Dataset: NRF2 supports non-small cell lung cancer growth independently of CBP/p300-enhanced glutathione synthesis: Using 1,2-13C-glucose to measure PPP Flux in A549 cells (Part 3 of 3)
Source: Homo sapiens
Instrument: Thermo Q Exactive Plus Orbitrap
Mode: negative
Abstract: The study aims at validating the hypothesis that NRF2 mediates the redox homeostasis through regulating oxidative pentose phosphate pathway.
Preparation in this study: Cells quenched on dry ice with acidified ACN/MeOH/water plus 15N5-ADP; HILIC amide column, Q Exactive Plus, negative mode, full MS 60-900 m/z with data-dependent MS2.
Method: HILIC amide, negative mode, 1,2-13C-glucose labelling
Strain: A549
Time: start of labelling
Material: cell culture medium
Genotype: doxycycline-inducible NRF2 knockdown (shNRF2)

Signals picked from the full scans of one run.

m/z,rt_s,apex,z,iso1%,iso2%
248.986,64,7.8e5,-,-,-
271.228,64,6.0e5,1,19,-
62.243,64,3.1e5,-,-,-
272.883,64,1.2e5,-,-,-
449.150,64,9.3e4,-,-,-
256.961,64,8.2e4,-,-,-
120.019,64,7.3e4,-,-,-
347.199,64,3.0e5,-,-,-
119.946,64,2.3e5,-,-,-
227.165,64,1.9e5,-,-,-
241.181,64,1.7e5,-,-,-
448.169,64,1.6e5,-,-,-
232.924,64,1.3e5,-,-,-
463.291,64,9.5e4,-,-,-
164.034,64,9.3e4,-,-,-
127.039,64,9.2e4,-,-,-
466.265,64,7.6e4,-,-,-
267.160,65,1.4e5,-,-,-
235.953,65,6.1e5,-,-,-
169.876,65,2.7e5,-,-,-
313.931,65,1.6e5,-,-,-
68.013,65,1.5e5,-,-,-
251.860,65,7.4e4,-,-,-
134.893,65,6.5e5,-,-,-
110.974,65,1.6e5,-,-,-
415.234,65,1.7e5,-,-,-
297.957,65,7.0e4,-,-,-
119.034,66,1.5e6,-,-,-
60.031,66,1.5e5,-,-,-
221.081,66,1.2e5,-,-,-
60.001,66,9.4e4,-,-,-
147.962,66,8.8e4,-,-,-
390.847,66,2.3e5,-,-,-
182.045,66,1.6e5,-,-,-
478.229,66,8.5e4,-,-,-
313.238,66,1.2e5,-,-,-
219.977,66,9.6e4,-,-,-
339.904,67,2.8e5,-,-,-
159.918,67,9.8e4,-,-,-
134.894,67,1.0e6,-,-,-
243.899,67,8.6e5,-,-,-
221.874,67,6.0e5,-,-,-
223.872,67,4.6e5,-,-,-
194.855,67,3.7e5,-,-,-
245.894,67,3.0e5,-,-,-
392.846,67,2.1e5,-,-,-
162.913,67,2.1e5,-,-,-
287.197,67,1.2e5,-,-,-
159.914,67,9.7e4,-,-,-
197.852,67,8.3e4,-,-,-
195.854,67,8.1e4,-,-,-
222.952,67,8.0e4,-,-,-
560.875,67,3.9e5,-,-,-
129.990,67,3.3e5,-,-,-
199.144,67,1.9e5,-,-,-
562.874,67,1.6e5,-,-,-
231.943,67,1.6e5,-,-,-
213.882,67,1.6e5,-,-,-
63.991,67,1.5e5,-,-,-
417.873,67,1.3e5,-,-,-
250.892,67,1.2e5,-,-,-
395.882,67,8.8e4,-,-,-
243.196,67,8.5e4,-,-,-
445.114,67,7.8e4,-,-,-
401.899,67,7.5e4,-,-,-
247.892,67,7.1e4,-,-,-
132.995,67,7.1e4,-,-,-
161.913,67,1.6e6,-,-,-
134.893,67,1.1e6,-,-,-
353.049,67,9.6e5,1,22,-
259.166,67,5.9e5,1,14,-
240.902,67,3.8e5,-,-,-
115.919,67,1.7e5,-,-,-
200.128,67,1.6e5,-,-,-
245.150,67,1.5e5,-,-,-
148.969,67,1.2e5,-,-,-
604.851,67,1.1e5,-,-,-
281.983,67,1.1e5,-,-,-
159.886,67,1.1e5,-,-,-
277.111,67,7.9e4,-,-,-
283.191,67,7.3e4,-,-,-
332.895,67,6.9e4,-,-,-
116.933,68,2.4e5,-,-,-
464.083,68,1.4e5,-,-,-
162.939,68,1.4e5,-,-,-
316.257,68,1.4e5,-,-,-
169.086,68,1.3e5,-,-,-
136.862,68,9.9e4,-,-,-
132.899,68,8.4e4,-,-,-
316.921,68,7.9e4,-,-,-
124.983,68,7.1e4,-,-,-
72.008,68,6.9e4,-,-,-
401.088,68,4.8e5,-,-,-
135.894,68,1.4e5,-,-,-
378.249,68,1.3e5,-,-,-
62.984,68,1.1e5,-,-,-
256.192,68,8.6e4,-,-,-
329.099,68,1.0e5,-,-,-
606.851,68,9.4e4,-,-,-
295.078,68,8.4e4,-,-,-
